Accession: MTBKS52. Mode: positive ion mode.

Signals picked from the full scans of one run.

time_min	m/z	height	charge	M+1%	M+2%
1.85	542.049	5.9e1	-	-	-
1.86	158.962	4.2e1	-	-	-
1.86	115.040	1.3e1	-	-	-
1.87	130.966	3.1e1	-	-	-
1.87	205.116	1.7e1	-	-	-
1.88	103.044	7.1e0	-	-	-
1.89	484.108	5.8e1	-	-	-
1.89	166.058	4.3e1	-	-	-
1.89	538.127	2.0e1	-	-	-
1.89	298.568	1.8e1	-	-	-
1.89	346.050	4.7e1	-	-	-
1.89	615.149	1.8e1	-	-	-
1.89	275.009	1.4e1	-	-	-
1.90	241.155	5.3e1	-	-	-
1.90	188.995	1.9e1	-	-	-
1.90	111.027	9.3e0	-	-	-
1.93	322.089	2.3e1	-	-	-
1.94	142.048	2.1e1	-	-	-
1.94	141.018	7.8e0	-	-	-
1.95	130.968	3.0e1	-	-	-
1.96	117.935	7.1e0	-	-	-
1.99	268.497	3.4e1	-	-	-
1.99	130.007	8.8e0	-	-	-
2.00	916.299	2.7e1	-	-	-
2.00	128.949	2.9e1	-	-	-
2.01	702.119	3.2e1	-	-	-
2.01	145.929	1.6e1	-	-	-
2.02	186.959	1.5e1	-	-	-
2.02	114.966	7.1e0	-	-	-
2.03	116.072	2.5e1	-	-	-
2.04	780.286	1.9e1	-	-	-
2.05	258.142	2.3e1	-	-	-
2.05	288.201	2.3e1	-	-	-
2.05	193.125	1.5e1	-	-	-
2.05	133.105	5.7e1	-	-	-
2.06	474.196	1.6e1	-	-	-
2.07	186.076	1.6e1	-	-	-
2.07	137.049	1.0e1	-	-	-
2.07	130.049	8.1e0	-	-	-
2.09	241.149	2.3e1	-	-	-
2.10	111.021	1.3e1	-	-	-
2.11	102.010	9.1e0	-	-	-
2.11	117.936	1.1e1	-	-	-
2.11	347.108	7.1e0	-	-	-
2.13	128.954	3.0e1	-	-	-
2.14	334.156	5.1e1	-	-	-
2.14	142.960	8.1e0	-	-	-
2.16	422.113	3.6e1	1	25	-
2.16	307.077	9.1e0	-	-	-
2.18	130.966	4.5e1	-	-	-
2.18	102.089	1.4e1	-	-	-
2.18	139.028	8.1e0	-	-	-
2.19	117.938	1.0e1	-	-	-
2.21	570.127	1.8e1	-	-	-
2.21	102.085	9.1e0	-	-	-
2.22	152.064	7.6e0	-	-	-
2.23	150.056	1.4e1	-	-	-
2.26	143.963	1.1e1	-	-	-
2.27	351.105	2.2e1	-	-	-
2.27	291.067	7.1e0	-	-	-
2.27	113.964	5.1e1	-	-	-
2.27	358.206	3.0e1	-	-	-
2.27	335.131	2.7e1	-	-	-
2.28	192.088	1.2e1	-	-	-
2.29	193.095	1.6e1	-	-	-
2.29	112.954	1.1e1	-	-	-
2.31	539.104	1.6e1	-	-	-
2.33	102.089	7.1e0	-	-	-
2.33	189.121	2.8e1	-	-	-
2.33	111.986	9.2e0	-	-	-
2.33	120.081	8.0e0	-	-	-
2.34	159.965	8.9e0	-	-	-
2.36	139.025	1.5e1	-	-	-
2.38	117.939	1.0e1	-	-	-
2.38	112.010	7.3e0	-	-	-
2.39	217.150	3.0e1	-	-	-
2.39	115.965	7.1e0	-	-	-
2.40	166.077	1.0e1	-	-	-
2.41	128.950	4.5e1	-	-	-
2.43	113.962	5.4e1	-	-	-
2.43	121.087	2.0e1	-	-	-
2.43	102.015	1.0e1	-	-	-
2.44	112.964	1.1e1	-	-	-
2.45	158.004	2.6e1	-	-	-
2.45	182.977	1.0e1	-	-	-
2.45	130.009	8.1e0	-	-	-
2.46	130.967	4.1e1	-	-	-
2.46	102.093	1.1e1	-	-	-
2.47	112.958	1.3e1	-	-	-
2.47	120.080	1.1e1	-	-	-
2.47	432.234	7.1e0	-	-	-
2.48	115.964	1.2e1	-	-	-
2.49	143.961	7.1e0	-	-	-
2.50	130.965	4.2e1	-	-	-
2.50	338.105	1.9e1	-	-	-
2.50	288.192	8.1e0	-	-	-
2.50	117.932	7.2e0	-	-	-
2.51	185.984	1.3e1	-	-	-
2.52	145.925	8.1e0	-	-	-
2.53	102.089	1.2e1	-	-	-
2.53	465.101	1.0e1	-	-	-
2.53	318.175	8.6e0	-	-	-
2.55	111.019	1.6e1	-	-	-
2.56	131.050	4.9e1	-	-	-
2.57	103.052	2.6e1	-	-	-
2.60	128.954	3.4e1	-	-	-
2.60	186.960	2.1e1	-	-	-
2.60	143.964	8.9e0	-	-	-
2.60	745.352	1.0e1	-	-	-
2.61	434.151	5.2e1	-	-	-
2.61	338.101	3.5e1	-	-	-
2.61	102.012	8.7e0	-	-	-
2.62	115.964	9.6e0	-	-	-
2.63	158.000	2.3e1	-	-	-
2.63	111.023	1.8e1	-	-	-
2.63	114.967	1.1e1	-	-	-
2.65	169.051	2.8e1	-	-	-
2.65	114.972	1.3e1	-	-	-
2.66	203.135	4.5e1	-	-	-
2.66	139.966	7.1e0	-	-	-
2.67	102.016	9.1e0	-	-	-
2.67	132.101	8.1e0	-	-	-
2.68	159.965	7.1e0	-	-	-
2.69	171.063	1.4e1	-	-	-
2.70	128.951	4.6e1	-	-	-
2.71	154.966	8.1e0	-	-	-
2.72	155.006	8.1e0	-	-	-
2.74	130.965	3.6e1	-	-	-
2.74	331.192	9.0e0	-	-	-
2.75	156.969	7.1e0	-	-	-
2.76	113.966	5.3e1	-	-	-
2.77	128.954	4.5e1	-	-	-
2.77	186.958	2.8e1	-	-	-
2.78	157.999	3.1e1	-	-	-
2.78	100.509	9.0e0	-	-	-
2.79	331.999	8.1e0	-	-	-
2.80	102.090	1.3e1	-	-	-
2.84	120.073	7.1e0	-	-	-
2.86	259.043	4.5e1	-	-	-
2.87	159.030	2.1e1	-	-	-
2.87	132.105	1.6e1	-	-	-
2.87	112.010	1.1e1	-	-	-
2.88	114.969	1.7e1	-	-	-
2.88	128.951	4.2e1	-	-	-
2.90	344.187	9.1e0	-	-	-
2.91	102.012	1.7e1	-	-	-
2.93	350.062	3.9e1	-	-	-
2.94	342.209	5.6e1	-	-	-
2.94	115.966	1.4e1	-	-	-
2.94	320.137	9.1e0	-	-	-
2.94	139.973	7.1e0	-	-	-
2.96	130.964	4.7e1	-	-	-
2.96	128.952	3.9e1	-	-	-
2.96	130.006	1.6e1	-	-	-
2.96	229.159	1.4e1	-	-	-
2.97	141.957	5.9e1	-	-	-
2.98	113.964	5.7e1	-	-	-
2.98	158.003	3.5e1	-	-	-
2.99	169.973	1.4e1	-	-	-
3.02	112.016	1.1e1	-	-	-
3.03	130.965	3.8e1	-	-	-
3.04	298.099	5.2e1	-	-	-
3.04	112.961	1.3e1	-	-	-
3.04	115.966	1.0e1	-	-	-
3.05	158.001	2.7e1	-	-	-
3.07	115.960	1.4e1	-	-	-
3.08	206.046	1.9e1	-	-	-
3.08	102.011	1.3e1	-	-	-
3.09	114.970	1.0e1	-	-	-
3.09	113.965	5.6e1	-	-	-
3.09	145.927	1.1e1	-	-	-
3.10	139.024	8.0e0	-	-	-
3.11	128.950	3.8e1	-	-	-
3.12	229.153	5.1e1	-	-	-
3.12	130.012	1.4e1	-	-	-
3.13	102.091	1.0e1	-	-	-
3.15	158.005	3.5e1	-	-	-
3.15	110.013	9.1e0	-	-	-
3.17	701.149	1.9e1	-	-	-
3.17	114.973	1.3e1	-	-	-
3.18	288.188	7.5e0	-	-	-
3.20	303.146	1.3e1	-	-	-
3.20	115.965	1.2e1	-	-	-
3.20	117.939	8.1e0	-	-	-
3.24	411.079	3.0e1	-	-	-
3.24	442.026	1.9e1	-	-	-
3.25	140.049	3.4e1	-	-	-
3.26	302.123	2.1e1	-	-	-
3.27	128.953	3.0e1	-	-	-
3.27	111.022	2.8e1	-	-	-
3.27	154.999	1.3e1	-	-	-
3.28	130.967	5.6e1	-	-	-
3.28	158.004	3.0e1	-	-	-
3.28	112.961	1.1e1	-	-	-
3.29	360.229	1.6e1	-	-	-
3.29	110.017	8.1e0	-	-	-
3.35	757.222	1.4e1	-	-	-
3.36	186.955	2.7e1	-	-	-
3.37	141.959	4.4e1	-	-	-
3.38	730.157	1.5e1	-	-	-
3.38	405.216	8.1e0	-	-	-
3.38	145.920	7.1e0	-	-	-
3.40	599.164	1.0e1	-	-	-
3.42	110.013	1.7e1	-	-	-
3.42	115.964	1.4e1	-	-	-
3.45	159.967	1.1e1	-	-	-
3.46	303.143	5.9e1	-	-	-
3.46	130.968	4.6e1	-	-	-
3.47	141.961	4.2e1	-	-	-
3.47	186.957	2.6e1	-	-	-
3.48	693.086	3.0e1	-	-	-
3.48	130.006	1.4e1	-	-	-
3.48	321.153	1.3e1	-	-	-
3.48	787.216	1.0e1	-	-	-
3.48	102.014	1.0e1	-	-	-
3.50	117.932	9.1e0	-	-	-
3.53	157.999	2.5e1	-	-	-
3.54	141.962	4.1e1	-	-	-
3.55	139.027	8.1e0	-	-	-
3.56	379.070	1.2e1	-	-	-
3.56	130.161	1.0e1	-	-	-
3.57	100.508	9.1e0	-	-	-
3.58	110.019	1.0e1	-	-	-
3.59	130.007	1.2e1	-	-	-
3.60	116.974	7.1e0	-	-	-
3.60	112.958	7.1e0	-	-	-
3.61	694.067	2.2e1	-	-	-
3.62	1161.271	4.4e1	1	60	-
3.62	117.930	8.1e0	-	-	-
3.63	681.065	2.4e1	-	-	-
3.63	597.137	2.2e1	-	-	-
3.63	115.963	9.1e0	-	-	-
3.63	114.966	8.1e0	-	-	-
3.64	680.067	2.2e1	-	-	-
3.64	128.949	4.1e1	-	-	-
3.64	501.124	8.1e0	-	-	-
3.65	128.952	4.7e1	-	-	-
3.67	457.109	1.0e1	-	-	-
3.67	171.999	8.8e0	-	-	-
3.69	452.172	2.0e1	-	-	-
3.69	100.510	8.1e0	-	-	-
3.70	111.021	2.6e1	-	-	-
3.70	141.958	4.3e1	-	-	-
3.70	115.966	1.1e1	-	-	-
3.70	280.082	8.9e0	-	-	-
3.71	130.966	4.6e1	-	-	-
3.71	383.141	1.3e1	-	-	-
3.73	186.955	2.7e1	-	-	-
3.73	613.130	2.0e1	-	-	-
3.74	143.959	7.1e0	-	-	-
3.75	102.013	1.4e1	-	-	-
3.75	114.966	1.1e1	-	-	-
3.76	112.016	1.3e1	-	-	-
3.77	158.003	2.7e1	-	-	-
3.77	145.930	1.2e1	-	-	-
3.79	452.165	2.7e1	-	-	-
3.79	171.989	7.1e0	-	-	-
3.80	339.047	1.4e1	-	-	-
3.80	130.004	1.1e1	-	-	-
3.81	1162.271	4.3e1	-	-	-
3.81	607.587	4.2e1	-	-	-
3.81	608.602	3.7e1	-	-	-
3.81	1742.400	2.5e1	-	-	-
3.81	675.081	2.1e1	-	-	-
3.81	629.123	1.3e1	-	-	-
3.81	680.062	5.2e1	-	-	-
3.81	681.066	3.9e1	-	-	-
3.81	597.136	3.6e1	-	-	-
3.81	619.096	3.4e1	-	-	-
3.81	924.139	1.6e1	-	-	-
3.82	406.162	3.1e1	-	-	-
3.82	924.620	1.8e1	2	72	-
3.82	633.059	8.1e0	-	-	-
3.83	111.018	3.1e1	-	-	-
3.83	1217.183	1.7e1	-	-	-
3.84	371.224	8.1e0	-	-	-
3.85	603.116	4.2e1	-	-	-
3.86	1185.252	1.1e1	-	-	-
3.86	709.043	7.1e0	-	-	-
3.86	186.958	2.3e1	-	-	-
3.89	1199.213	2.3e1	-	-	-
3.89	556.219	9.1e0	-	-	-
3.90	330.547	2.0e1	-	-	-
3.91	587.129	4.9e1	-	-	-
3.91	664.050	2.3e1	-	-	-
3.91	675.062	9.1e0	-	-	-
3.92	215.078	2.0e1	-	-	-
3.94	609.130	2.8e1	-	-	-
3.94	447.076	1.8e1	-	-	-
3.94	171.992	9.1e0	-	-	-
3.95	633.134	3.4e1	-	-	-
3.95	143.962	9.0e0	-	-	-
3.96	158.006	2.6e1	-	-	-
3.97	110.018	1.1e1	-	-	-
3.97	112.957	1.1e1	-	-	-
3.98	111.017	3.4e1	-	-	-
3.98	729.208	1.4e1	-	-	-
4.01	145.926	1.5e1	-	-	-
4.01	139.015	7.1e0	-	-	-
4.03	112.015	1.5e1	-	-	-
4.03	331.155	9.1e0	-	-	-
4.03	159.970	1.2e1	-	-	-
4.03	100.508	1.1e1	-	-	-
4.03	227.164	1.0e1	-	-	-
4.04	130.965	4.1e1	-	-	-
4.04	111.020	2.6e1	-	-	-
4.05	452.228	2.5e1	-	-	-
4.05	156.965	9.1e0	-	-	-
4.06	115.962	1.3e1	-	-	-
4.07	592.106	5.8e1	1	46	-
4.07	619.052	5.5e1	-	-	-
4.07	1746.359	3.6e1	-	-	-
4.07	584.117	2.3e1	-	-	-
4.07	528.002	8.1e0	-	-	-
4.08	565.710	4.1e1	-	-	-
4.08	621.074	1.2e1	-	-	-
4.09	503.178	1.5e1	-	-	-
4.10	727.200	5.5e1	-	-	-
4.12	581.137	1.8e1	-	-	-
4.14	145.932	1.2e1	-	-	-
4.17	619.059	5.8e1	-	-	-
4.17	1183.190	4.6e1	-	-	-
4.17	592.608	2.6e1	-	-	-
4.17	1151.299	2.2e1	-	-	-
4.17	565.515	1.1e1	-	-	-
4.17	169.977	7.1e0	-	-	-
4.18	1182.205	4.3e1	-	-	-
4.18	1694.424	1.6e1	-	-	-
4.19	591.597	1.9e1	-	-	-
4.19	102.011	1.7e1	-	-	-
4.19	114.968	9.1e0	-	-	-
4.20	158.001	2.9e1	-	-	-
4.20	155.065	9.4e0	-	-	-
4.21	110.020	9.1e0	-	-	-
4.21	401.173	7.1e0	-	-	-
4.22	128.949	3.8e1	-	-	-
4.22	145.925	7.7e0	-	-	-
4.22	721.115	7.1e0	-	-	-
4.24	177.053	2.2e1	-	-	-
4.24	655.179	3.6e1	-	-	-
4.25	102.015	1.0e1	-	-	-
4.26	111.019	3.9e1	-	-	-
4.27	186.958	2.8e1	-	-	-
4.28	158.006	2.3e1	-	-	-
4.28	117.953	9.5e0	-	-	-
4.30	1244.228	5.0e1	-	-	-
4.30	649.578	1.2e1	-	-	-
4.30	102.088	8.1e0	-	-	-
4.30	529.039	3.5e1	-	-	-
4.30	552.309	2.3e1	-	-	-
4.30	115.964	1.3e1	-	-	-
4.32	158.000	2.6e1	-	-	-
4.33	100.506	7.1e0	-	-	-
4.34	154.999	1.1e1	-	-	-
4.35	102.092	1.0e1	-	-	-
4.35	209.072	1.1e1	-	-	-
4.36	816.202	3.2e1	-	-	-
4.37	112.959	1.1e1	-	-	-
4.37	149.949	8.1e0	-	-	-
4.38	112.020	1.3e1	-	-	-
4.39	128.953	4.5e1	-	-	-
4.40	197.082	4.8e1	-	-	-
4.40	395.093	3.2e1	-	-	-
4.40	145.930	9.1e0	-	-	-
4.40	114.975	7.1e0	-	-	-
4.41	105.034	4.5e1	-	-	-
4.41	771.198	4.3e1	-	-	-
4.41	102.088	9.1e0	-	-	-
4.42	820.170	1.5e1	-	-	-
4.42	665.078	1.3e1	-	-	-
4.43	680.097	4.1e1	-	-	-
4.43	559.052	3.2e1	-	-	-
4.43	649.125	3.1e1	-	-	-
4.43	809.173	1.0e1	-	-	-
4.44	801.170	2.1e1	-	-	-
4.45	219.097	2.5e1	-	-	-
4.45	785.163	1.5e1	-	-	-
4.47	804.404	1.8e1	3	83	-
4.48	736.737	3.4e1	-	-	-
4.48	737.055	3.1e1	-	-	-
4.48	209.079	1.2e1	-	-	-
4.49	111.980	1.7e1	-	-	-
4.49	130.006	1.5e1	-	-	-
4.49	580.152	9.4e0	-	-	-
4.49	303.033	9.2e0	-	-	-
4.50	496.214	3.4e1	-	-	-
4.50	186.958	2.9e1	-	-	-
4.50	155.031	2.3e1	-	-	-
4.52	102.089	8.7e0	-	-	-
4.53	777.065	3.9e1	-	-	-
4.53	802.202	2.2e1	-	-	-
4.53	358.300	1.7e1	-	-	-
4.53	177.060	8.6e0	-	-	-
4.54	596.156	4.1e1	-	-	-
4.54	332.213	3.0e1	-	-	-
4.54	566.145	2.0e1	-	-	-
4.54	593.145	2.0e1	-	-	-
4.54	112.954	7.1e0	-	-	-
4.55	110.017	1.4e1	-	-	-
4.56	158.006	2.8e1	-	-	-
